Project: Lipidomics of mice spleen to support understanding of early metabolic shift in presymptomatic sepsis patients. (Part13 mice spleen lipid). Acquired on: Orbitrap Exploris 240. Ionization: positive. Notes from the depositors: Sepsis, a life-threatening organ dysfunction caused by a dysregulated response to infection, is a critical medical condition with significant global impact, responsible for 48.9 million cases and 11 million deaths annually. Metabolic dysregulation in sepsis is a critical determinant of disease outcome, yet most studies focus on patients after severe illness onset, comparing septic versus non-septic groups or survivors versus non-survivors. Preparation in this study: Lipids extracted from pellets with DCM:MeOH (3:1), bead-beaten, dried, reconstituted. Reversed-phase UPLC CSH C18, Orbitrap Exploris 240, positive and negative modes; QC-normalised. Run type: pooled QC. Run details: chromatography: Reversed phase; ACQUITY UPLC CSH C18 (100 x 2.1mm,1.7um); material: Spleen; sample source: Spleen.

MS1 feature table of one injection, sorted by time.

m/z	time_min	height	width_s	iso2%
1206.297	13.77	1.6e6	14	-
866.663	13.77	1.5e6	4	-
1189.351	13.77	9.2e5	5	-
1265.344	13.77	7.8e5	10	52
939.288	13.77	5.7e5	3	-
739.552	13.77	5.6e5	14	-
684.205	13.77	5.1e5	9	-
1132.274	13.78	5.7e6	6	-
1446.159	13.78	4.3e6	5	-
931.220	13.78	3.8e6	4	33
1243.172	13.78	3.8e6	8	-
945.199	13.78	3.5e6	4	81
817.193	13.78	1.7e6	5	-
1024.220	13.78	1.6e6	3	55
818.194	13.78	1.5e6	4	-
693.566	13.78	1.5e6	4	-
688.613	13.78	1.4e6	4	-
819.192	13.78	1.3e6	5	-
659.502	13.78	9.6e5	9	-
849.272	13.78	8.1e5	3	-
834.220	13.78	7.2e5	5	-
1475.190	13.78	5.2e5	6	-
638.572	13.79	6.9e6	4	16
643.528	13.79	3.2e6	4	-
1023.218	13.79	1.5e6	4	-
848.272	13.79	8.7e5	6	-
1141.201	13.79	7.6e5	3	-
907.247	13.79	7.0e5	3	-
300.145	13.79	6.3e5	12	-
554.176	13.79	5.2e5	14	-
951.282	13.80	1.1e6	3	-
1461.213	13.80	6.7e5	8	-
664.458	13.81	1.9e6	35	-
1223.329	13.81	1.8e6	4	64
1115.321	13.81	1.8e6	3	-
1222.328	13.81	1.4e6	4	-
1086.281	13.81	9.9e5	3	100
764.574	13.81	9.4e5	15	-
1100.299	13.81	7.4e5	8	-
686.441	13.81	4.8e5	9	-
1344.240	13.82	1.1e6	15	-
1198.139	13.82	1.1e6	5	78
594.582	13.83	3.5e6	3	-
620.598	13.83	2.1e6	4	-
1370.163	13.83	1.8e6	3	-
576.572	13.83	1.6e6	3	-
616.564	13.83	1.5e6	3	-
1370.362	13.83	1.1e6	6	-
1426.226	13.83	1.0e6	3	-
642.580	13.83	9.6e5	3	-
774.601	13.83	8.8e5	5	-
1358.307	13.83	6.1e5	10	-
602.587	13.83	6.0e5	3	-
852.684	13.83	5.4e5	12	-
1204.239	13.84	6.7e6	5	105
1218.256	13.84	3.9e6	6	-
1144.222	13.84	3.5e6	3	27
1142.220	13.84	2.8e6	4	-
1203.229	13.84	2.3e6	4	-
1108.397	13.84	2.2e6	3	98
868.679	13.84	2.0e6	5	17
1257.107	13.84	2.0e6	4	-
1262.193	13.84	1.9e6	3	-
1427.225	13.84	1.7e6	4	-
1202.226	13.84	1.6e6	5	-
1245.131	13.84	1.3e6	3	-
696.240	13.84	1.2e6	3	-
1070.220	13.84	9.9e5	3	88
667.671	13.84	9.6e5	3	-
697.240	13.84	9.0e5	3	-
1184.200	13.84	8.9e5	5	-
1197.138	13.84	8.6e5	6	-
1114.188	13.84	7.2e5	3	-
1083.186	13.84	6.1e5	14	86
1103.198	13.84	6.0e5	4	-
1278.223	13.86	6.3e6	4	-
1159.363	13.86	2.9e6	5	61
1258.107	13.86	2.9e6	4	86
1104.316	13.86	2.6e6	3	-
1158.363	13.86	2.5e6	7	-
1039.251	13.86	1.9e6	3	99
848.637	13.86	1.7e6	3	-
792.670	13.86	1.6e6	4	-
949.199	13.86	1.6e6	3	59
1043.228	13.86	1.3e6	12	-
1289.270	13.86	1.0e6	7	-
1192.238	13.86	8.6e5	11	-
1120.326	13.86	8.1e5	5	-
1307.256	13.86	7.7e5	5	-
1101.304	13.86	6.8e5	9	-
1247.287	13.86	6.2e5	4	-
852.251	13.86	5.5e5	13	-
1160.180	13.86	5.2e5	6	-
526.432	13.86	5.0e5	11	-
1252.200	13.86	5.0e5	5	-
1269.265	13.87	5.4e6	5	44
1174.286	13.87	7.1e5	5	-
837.682	13.87	6.1e5	3	-
1444.382	13.88	6.3e6	4	-
806.648	13.88	5.1e6	3	15
789.684	13.88	2.0e6	4	-
1323.328	13.88	1.4e6	7	104
1285.273	13.89	3.7e6	28	-
1055.223	13.89	3.5e6	3	47
1054.222	13.89	3.2e6	3	-
1068.240	13.89	2.4e6	3	83
664.588	13.89	1.5e6	3	-
1053.210	13.89	1.4e6	3	-
1052.208	13.89	1.3e6	3	-
1208.277	13.89	1.2e6	3	-
1326.316	13.89	1.1e6	7	-
698.256	13.90	5.7e6	3	54
1333.221	13.90	1.7e6	4	-
1355.260	13.90	8.7e5	3	-
719.703	13.91	5.0e6	3	-
628.603	13.91	4.9e6	4	-
1116.348	13.91	2.7e6	10	-
1115.359	13.91	2.1e6	16	-
1341.337	13.91	1.9e6	3	-
1388.285	13.91	1.3e6	4	-
1118.334	13.92	2.6e6	4	-
1105.314	13.92	2.0e6	3	-
1261.374	13.93	6.7e6	4	-
1205.323	13.93	4.4e6	3	-
1366.261	13.93	2.7e6	4	-
1288.270	13.93	2.7e6	11	-
1223.492	13.94	6.7e6	3	-
203.086	13.94	6.5e6	5	-
299.062	13.94	6.2e6	5	-
355.070	13.94	6.0e6	5	19
1224.194	13.94	5.0e6	3	-
285.010	13.94	4.6e6	5	-
1310.197	13.94	4.1e6	4	109
268.979	13.94	3.5e6	6	-
371.101	13.94	2.9e6	5	-
305.092	13.94	2.6e6	3	-
225.043	13.94	2.5e6	6	-
305.342	13.94	2.4e6	4	-
305.591	13.94	2.4e6	3	-
1246.357	13.94	2.1e6	3	-
305.841	13.94	1.9e6	3	-
681.484	13.94	1.8e6	34	-
445.120	13.94	1.8e6	6	-
227.452	13.94	1.7e6	6	-
305.831	13.94	1.5e6	3	-
1185.307	13.95	6.2e6	4	92
1176.298	13.95	5.1e6	5	45
1172.304	13.95	4.9e6	4	108
1247.357	13.95	4.3e6	4	-
1086.323	13.95	3.5e6	3	84
1371.364	13.95	2.9e6	8	-
1281.311	13.95	2.4e6	5	-
1235.358	13.95	2.0e6	5	-
1164.284	13.96	3.1e6	5	-
429.089	13.96	2.9e6	5	-
1287.270	13.97	2.9e6	30	-
963.251	13.97	2.7e6	4	-
308.026	13.97	1.1e6	6	-
1082.377	13.99	6.1e6	3	78
964.255	13.99	4.3e6	3	-
936.306	13.99	3.9e6	3	66
1081.363	13.99	2.7e6	3	-
1242.172	13.99	2.6e6	3	-
1388.286	13.99	2.6e6	3	-
1298.235	13.99	2.4e6	3	-
1343.335	13.99	2.0e6	5	-
1030.190	13.99	2.0e6	3	-
1340.334	13.99	2.0e6	10	-
1278.222	13.99	1.8e6	3	-
415.037	13.99	1.4e6	3	-
260.338	13.99	1.3e6	3	-
1027.313	13.99	1.2e6	3	-
260.088	13.99	1.2e6	3	-
1280.312	13.99	9.7e5	7	-
564.644	14.00	3.6e6	3	-
983.298	14.00	2.4e6	3	67
982.294	14.00	2.4e6	3	-
1280.222	14.00	2.0e6	3	-
1001.289	14.00	1.9e6	3	-
1327.314	14.00	1.8e6	13	-
300.062	14.00	1.4e6	6	-
1431.236	14.00	1.3e6	5	-
1194.227	14.00	1.1e6	5	-
1311.297	14.00	1.1e6	4	-
1322.324	14.01	5.2e6	4	-
680.481	14.01	2.6e6	59	-
1309.301	14.01	1.9e6	3	-
1273.253	14.01	1.3e6	6	-
1252.218	14.02	1.7e6	5	90
1160.365	14.02	1.3e6	3	-
684.204	14.02	5.9e5	9	-
1080.239	14.03	3.0e6	5	-
1202.225	14.03	2.5e6	3	-
967.318	14.03	2.4e6	4	56
966.316	14.03	2.3e6	5	-
776.653	14.03	1.6e6	6	-
951.200	14.03	1.4e6	3	-
1282.306	14.03	1.4e6	8	-
1140.733	14.03	1.4e6	3	-
1177.038	14.03	1.1e6	3	-
1346.240	14.03	1.1e6	8	-
1158.365	14.03	1.1e6	3	-
808.622	14.03	1.0e6	2	-
1212.279	14.03	9.1e5	7	-
803.673	14.03	8.6e5	5	-
1447.160	14.03	5.8e5	9	-
1217.240	14.03	5.1e5	9	-
1208.298	14.04	6.8e6	5	-
1207.299	14.04	4.9e6	3	-
1081.236	14.04	3.7e6	5	45
1161.183	14.04	2.5e6	3	34
1079.233	14.04	2.4e6	3	-
1095.217	14.04	2.3e6	5	105
1199.137	14.04	2.2e6	7	44
1372.363	14.04	2.2e6	8	-
1197.140	14.04	1.7e6	7	-
1039.250	14.04	1.6e6	5	-
1264.366	14.04	1.6e6	5	-
1159.182	14.04	1.4e6	4	-
1041.256	14.04	1.2e6	3	-
949.200	14.04	1.1e6	4	-
877.267	14.04	1.1e6	3	-
1185.162	14.04	9.9e5	5	-
1375.360	14.04	7.2e5	8	-
665.461	14.04	5.9e5	9	-
1118.336	14.05	3.7e6	6	30
1102.317	14.05	3.6e6	5	-
1248.287	14.05	6.1e5	5	-
1103.319	14.06	4.1e6	5	63
666.687	14.06	1.8e6	5	-
1370.363	14.06	1.6e6	8	-
593.598	14.06	1.5e6	5	-
1448.158	14.06	8.3e5	5	-
1121.328	14.06	5.8e5	3	-
966.225	14.07	4.0e6	4	99
1480.242	14.07	2.0e6	10	-
1228.298	14.07	1.8e6	3	-
1476.243	14.07	1.7e6	9	-
878.700	14.07	1.1e6	5	-
1190.379	14.07	9.6e5	3	-
709.515	14.07	7.4e5	10	-
1023.290	14.07	5.3e5	3	-
1027.282	14.08	8.6e5	3	-
925.272	14.08	7.8e5	12	-
1132.277	14.09	8.3e5	6	-
1026.280	14.09	8.3e5	4	-
963.252	14.09	7.2e5	3	-
828.685	14.09	5.9e5	8	-
1474.340	14.09	5.2e5	6	-
739.553	14.11	7.4e5	8	-
1463.213	14.11	4.9e5	5	-
1158.289	14.12	5.5e6	4	-
1138.173	14.12	1.9e6	4	-
1143.269	14.12	1.6e6	3	-
1137.173	14.12	1.4e6	4	-
1299.345	14.12	1.4e6	4	-
634.614	14.12	1.1e6	4	-
1100.220	14.12	1.0e6	5	-
1155.183	14.12	9.4e5	5	-
878.266	14.12	7.2e5	5	-
751.562	14.12	4.8e5	9	-
1137.253	14.13	5.7e6	6	-
1190.310	14.13	5.0e6	5	-
1262.357	14.13	3.1e6	3	-
982.252	14.13	2.7e6	4	88
1250.224	14.13	2.6e6	4	-
1141.212	14.13	2.1e6	5	-
1011.252	14.13	1.6e6	3	49
1010.253	14.13	1.3e6	4	-
876.267	14.13	1.2e6	4	-
1101.217	14.13	1.2e6	5	-
1118.365	14.13	1.2e6	5	-
1139.253	14.13	1.1e6	5	-
1142.261	14.13	1.0e6	5	-
648.628	14.13	9.6e5	3	-
1307.293	14.13	8.6e5	5	-
1306.293	14.13	6.5e5	3	-
1475.340	14.13	6.2e5	5	-
758.606	14.13	6.1e5	5	-
1353.244	14.13	5.5e5	4	-
852.685	14.13	5.2e5	6	-
663.454	14.14	3.6e6	57	-
1024.340	14.14	2.2e6	3	82
1053.373	14.14	2.0e6	3	37
1369.271	14.14	1.8e6	11	-
1052.373	14.14	1.7e6	3	-
1355.255	14.14	1.6e6	12	79
1140.210	14.14	1.5e6	5	-
708.512	14.14	1.3e6	12	-
1267.345	14.14	1.3e6	7	-
1157.182	14.14	1.2e6	5	-
1039.355	14.14	9.4e5	3	-
1229.222	14.14	8.7e5	3	-
1038.352	14.14	8.3e5	3	-
1421.275	14.14	8.2e5	9	-
1348.155	14.14	6.6e5	5	99
1228.222	14.14	6.4e5	3	-
892.207	14.14	6.3e5	4	-
686.440	14.14	6.2e5	10	-
610.625	14.14	5.3e5	10	-
300.145	14.14	4.8e5	8	-
1433.328	14.14	4.8e5	7	-
738.550	14.15	2.9e6	14	-
1233.372	14.15	1.6e6	6	-
1100.302	14.15	1.1e6	5	-
723.532	14.15	8.3e5	11	-
704.213	14.15	5.2e5	10	-
1205.239	14.16	6.4e6	4	-
798.682	14.16	3.9e6	4	-
1202.226	14.16	2.1e6	4	-
1182.416	14.16	1.4e6	3	-
1295.289	14.16	1.1e6	5	-
800.689	14.16	7.5e5	3	-
1144.182	14.16	7.0e5	5	-
690.604	14.16	6.7e5	3	-
1224.303	14.17	6.6e6	4	-
1271.258	14.17	6.1e6	4	-
888.303	14.17	3.3e6	3	-
889.304	14.17	3.1e6	3	59
1203.226	14.17	2.9e6	3	-
820.664	14.17	2.5e6	3	-
770.258	14.17	2.2e6	3	66
680.583	14.17	8.3e5	3	-
548.504	14.17	7.6e5	6	-
1284.365	14.18	2.7e6	11	-
844.679	14.18	1.7e6	3	-
1445.381	14.18	1.7e6	3	-
1268.342	14.18	1.2e6	6	-
1254.334	14.18	1.1e6	3	-
750.558	14.18	9.6e5	11	-
1281.369	14.19	6.1e6	8	-
1343.332	14.19	1.4e6	7	-
1448.379	14.19	1.1e6	8	-
1444.375	14.19	9.8e5	14	-
355.070	14.20	4.2e6	4	-
1265.331	14.20	3.1e6	4	-
1321.380	14.20	2.9e6	5	-
759.262	14.20	2.1e6	2	-
1264.333	14.20	1.9e6	5	-
1320.381	14.20	1.3e6	4	-
227.452	14.20	1.1e6	8	-
225.043	14.20	8.6e5	5	-
1296.521	14.21	6.1e6	4	-
203.086	14.21	4.8e6	4	-
1259.327	14.21	4.7e6	3	-
359.029	14.21	4.2e6	4	-
1296.624	14.21	3.9e6	3	-
299.062	14.21	3.4e6	4	-
1297.103	14.21	3.0e6	4	-
285.010	14.21	2.8e6	4	-
1279.341	14.21	2.7e6	3	-
1294.105	14.21	2.6e6	3	-
268.978	14.21	2.4e6	5	-
758.258	14.21	2.4e6	4	-
324.097	14.21	1.8e6	4	-
323.597	14.21	1.8e6	4	-
323.847	14.21	1.8e6	4	-
324.346	14.21	1.6e6	4	-
429.089	14.21	1.5e6	5	-
323.836	14.21	1.5e6	5	-
227.449	14.21	1.4e6	6	-
324.335	14.21	1.3e6	3	-
1140.731	14.21	1.2e6	4	-
702.214	14.21	1.2e6	21	-
308.026	14.21	1.0e6	5	-
1335.392	14.22	4.7e6	5	-
1294.624	14.22	2.7e6	3	-
1151.311	14.22	1.1e6	17	-
837.682	14.23	2.6e6	5	-
1356.319	14.25	3.3e6	5	-
1413.372	14.25	1.7e6	5	74
1190.261	14.25	1.1e6	3	-
1192.261	14.25	1.0e6	20	-
1283.368	14.26	4.0e6	5	-
1280.371	14.26	3.6e6	5	-
1161.346	14.26	3.5e6	3	73
1392.188	14.26	7.9e5	7	-
1254.331	14.26	7.0e5	3	-
1230.298	14.26	6.3e5	3	-
635.501	14.27	5.2e6	4	-
1308.301	14.27	1.2e6	5	-
687.515	14.27	1.1e6	3	-
1273.257	14.28	1.5e6	5	-
1370.271	14.28	1.3e6	10	-
1447.377	14.28	1.2e6	5	-
851.251	14.28	5.7e5	19	-
1098.323	14.29	1.1e6	5	-
1113.340	14.30	5.4e6	3	-
1112.340	14.30	4.7e6	4	-
268.978	14.30	1.8e6	4	-
894.694	14.30	1.8e6	5	-
778.590	14.30	1.7e6	9	-
1084.305	14.30	1.5e6	4	97
1144.272	14.30	1.5e6	10	-
1341.335	14.30	1.5e6	4	-
1158.289	14.30	1.3e6	10	95
1287.274	14.30	1.3e6	6	-
429.089	14.30	1.2e6	3	-
1194.253	14.30	9.3e5	18	-
708.514	14.30	7.5e5	5	-
